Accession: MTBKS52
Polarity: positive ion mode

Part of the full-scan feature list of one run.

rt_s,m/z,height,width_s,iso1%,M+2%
9,141.960,1.4e2,39,-,-
42,639.830,3.1e2,3,-,-
42,183.961,1.8e2,4,-,-
43,110.002,8.0e2,3,-,-
43,223.980,6.1e2,3,-,-
43,182.957,4.8e2,5,-,-
43,640.830,3.8e2,4,-,-
43,200.966,3.6e2,4,-,-
43,111.011,3.5e2,5,-,-
43,638.831,3.3e2,4,-,-
43,254.932,3.0e2,4,28,-
43,641.826,2.9e2,4,-,-
43,671.783,2.8e2,4,-,-
43,669.781,2.5e2,3,-,-
43,382.904,2.4e2,4,-,-
43,642.828,2.4e2,4,-,-
43,670.778,2.3e2,3,-,-
43,413.856,2.2e2,3,-,-
43,225.980,2.2e2,4,-,-
43,384.904,2.0e2,4,-,-
43,184.957,1.9e2,3,-,-
43,672.776,1.8e2,3,62,33
43,202.966,1.4e2,5,-,-
43,383.905,1.4e2,4,-,-
43,415.850,1.4e2,3,-,-
43,643.814,1.4e2,3,-,-
43,151.036,1.3e2,5,-,-
43,414.860,1.2e2,4,-,-
43,299.885,1.2e2,4,-,-
43,112.972,1.0e2,5,-,-
43,410.895,1.0e2,4,-,-
43,270.935,9.6e1,3,-,-
43,412.898,9.2e1,5,-,-
43,526.861,9.1e1,4,-,-
43,644.805,8.7e1,2,59,-
43,612.841,8.3e1,3,-,-
43,702.728,8.0e1,4,-,-
43,213.909,3.5e2,5,-,-
43,140.961,2.9e2,5,-,-
43,114.990,1.7e2,3,16,-
43,268.938,1.7e2,4,-,-
43,128.022,1.4e2,5,-,-
43,231.918,1.2e2,4,-,-
44,112.008,3.4e2,5,-,-
44,201.969,1.1e2,5,-,-
46,351.801,2.7e2,2,-,-
47,274.862,4.5e2,4,-,-
47,526.719,3.9e2,2,-,-
47,190.909,1.7e2,3,-,-
47,444.766,1.4e2,4,-,-
47,276.860,1.2e2,2,-,-
47,610.672,1.1e2,3,-,-
47,358.814,1.1e2,3,-,-
47,510.750,9.8e1,4,-,-
47,442.766,2.7e2,3,-,-
47,616.626,2.5e2,2,-,-
47,291.839,1.6e2,2,-,-
47,702.575,1.4e2,2,-,-
47,694.627,1.1e2,2,-,-
48,290.832,2.7e3,3,-,-
48,206.874,1.6e3,2,-,-
48,122.924,1.1e3,4,-,-
48,542.691,7.5e2,3,-,-
48,458.738,5.9e2,3,-,-
48,208.878,5.8e2,3,-,-
48,544.689,3.8e2,3,-,-
48,460.736,2.8e2,3,-,-
48,716.552,2.5e2,2,-,-
48,124.925,2.1e2,3,-,-
48,374.787,1.4e2,3,-,-
48,806.483,1.2e2,2,-,-
48,622.597,8.6e1,4,-,-
48,450.718,1.4e2,2,-,-
48,718.560,1.0e2,4,-,-
49,204.865,2.2e2,3,-,-
49,175.115,2.1e2,2,-,-
50,104.105,6.1e2,3,-,-
50,185.030,3.9e2,4,-,-
50,171.014,3.4e2,2,-,-
50,105.114,1.0e2,3,-,-
50,348.754,8.3e1,3,-,-
51,148.057,5.8e2,4,-,-
51,102.059,1.6e2,3,-,-
51,258.101,1.5e2,3,-,-
51,310.805,8.7e1,4,-,-
52,215.012,1.7e2,4,-,-
52,104.074,1.6e2,3,-,-
52,147.074,3.4e2,4,-,-
53,219.019,2.0e2,4,-,-
53,455.085,6.6e2,3,17,14
54,138.052,4.5e2,2,-,-
54,293.046,8.8e2,3,-,-
55,148.060,3.5e2,4,-,-
55,116.070,4.3e2,3,-,-
55,490.143,3.8e2,3,-,-
55,325.093,3.6e2,3,-,-
55,489.158,2.7e2,3,-,-
55,147.076,1.9e2,4,-,-
55,343.105,1.6e2,3,-,-
55,366.091,1.1e2,5,-,-
56,543.088,9.0e2,2,21,13
56,348.047,8.9e2,3,16,-
56,276.105,5.4e2,3,-,-
56,335.046,4.1e2,3,-,-
56,127.040,2.0e2,3,-,-
56,161.091,1.3e2,3,-,-
56,145.051,1.2e2,4,-,-
56,261.027,9.6e1,3,-,-
56,163.058,8.4e1,4,-,-
56,381.037,3.3e3,3,-,-
56,382.053,1.2e3,4,-,-
56,383.054,9.0e2,5,-,-
56,365.082,6.8e2,4,-,-
56,263.003,6.4e2,9,-,-
56,503.173,1.9e2,3,-,-
56,384.053,1.9e2,5,-,-
56,484.082,1.6e2,3,-,-
56,707.158,1.6e2,3,-,-
56,724.140,1.4e2,3,-,-
56,279.032,1.1e2,2,-,-
56,613.108,1.0e2,4,-,-
57,265.005,8.5e1,4,-,-
58,277.019,2.5e2,6,-,-
58,516.968,1.7e2,7,-,-
58,118.087,3.5e2,4,-,-
59,242.979,5.9e2,4,-,-
59,280.934,1.4e2,3,-,-
59,623.007,1.3e2,4,-,-
59,227.010,8.1e1,3,-,-
74,276.108,1.0e2,3,-,-
80,348.048,8.4e2,3,20,-
80,118.088,2.8e2,3,-,-
80,277.020,1.3e2,3,-,-
81,185.005,1.3e2,5,-,-
85,133.034,9.9e1,7,-,-
86,150.057,1.7e2,6,-,-
89,169.009,3.1e2,4,9,-
89,449.943,1.1e2,4,-,-
89,227.010,1.0e2,5,-,-
89,143.035,8.6e1,4,-,-
90,242.982,2.8e2,4,13,-
90,113.028,9.3e1,5,-,-
90,450.948,8.2e1,3,31,-
90,222.057,8.1e1,3,-,-
91,393.959,2.7e2,4,-,-
91,139.003,2.5e2,4,7,-
91,129.019,2.5e2,5,-,-
91,437.947,2.4e2,5,-,-
91,438.950,2.2e2,5,-,-
91,438.955,1.8e2,5,-,-
91,408.994,1.1e2,4,-,-
91,157.014,8.6e1,5,-,-
92,337.072,2.2e2,4,30,-
108,123.046,2.7e2,12,-,-
109,322.067,3.5e2,3,32,-
109,643.120,2.5e2,4,31,-
109,514.092,8.5e1,3,-,-
109,330.042,1.5e2,3,-,-
110,332.115,2.9e2,3,-,-
113,182.073,6.7e2,5,-,-
113,165.050,5.3e2,4,-,-
113,613.110,3.4e2,3,20,-
113,307.065,3.1e2,5,-,-
113,136.075,2.9e2,5,15,-
113,183.080,1.1e2,5,-,-
113,484.084,1.0e2,3,-,-
113,307.063,3.2e2,4,29,-
113,346.036,1.5e2,3,-,-
113,147.046,9.8e1,6,-,-
113,269.152,8.4e1,4,16,-
114,101.027,1.2e2,5,-,-
118,132.098,5.6e2,3,-,-
118,348.050,2.9e2,4,-,-
119,269.097,3.8e2,4,-,-
119,136.063,3.0e2,4,-,-
122,152.058,1.3e2,5,-,-
123,152.056,1.5e2,4,-,-
123,133.105,1.1e2,4,17,-
123,284.089,9.5e1,4,-,-
127,346.096,1.5e2,4,-,-
128,334.141,9.9e1,3,-,-
130,229.147,1.1e2,5,-,-
131,261.135,1.0e2,3,-,-
153,167.087,3.2e2,3,14,-
153,121.085,2.5e2,3,-,-
153,131.052,1.1e2,4,-,-
160,281.136,1.7e2,3,-,-
162,220.109,4.4e2,3,-,-
162,404.124,1.2e2,9,-,-
163,308.077,1.0e2,8,-,-
164,219.127,2.2e2,3,-,-
166,404.130,1.0e2,8,-,-
171,203.135,1.3e2,3,-,-
175,474.139,5.8e2,3,24,-
176,319.120,1.1e2,3,-,-
183,501.089,1.7e2,3,-,-
185,231.164,9.6e1,4,-,-
186,235.134,2.9e2,4,-,-
186,229.147,8.6e1,3,-,-
188,448.163,7.6e2,3,26,-
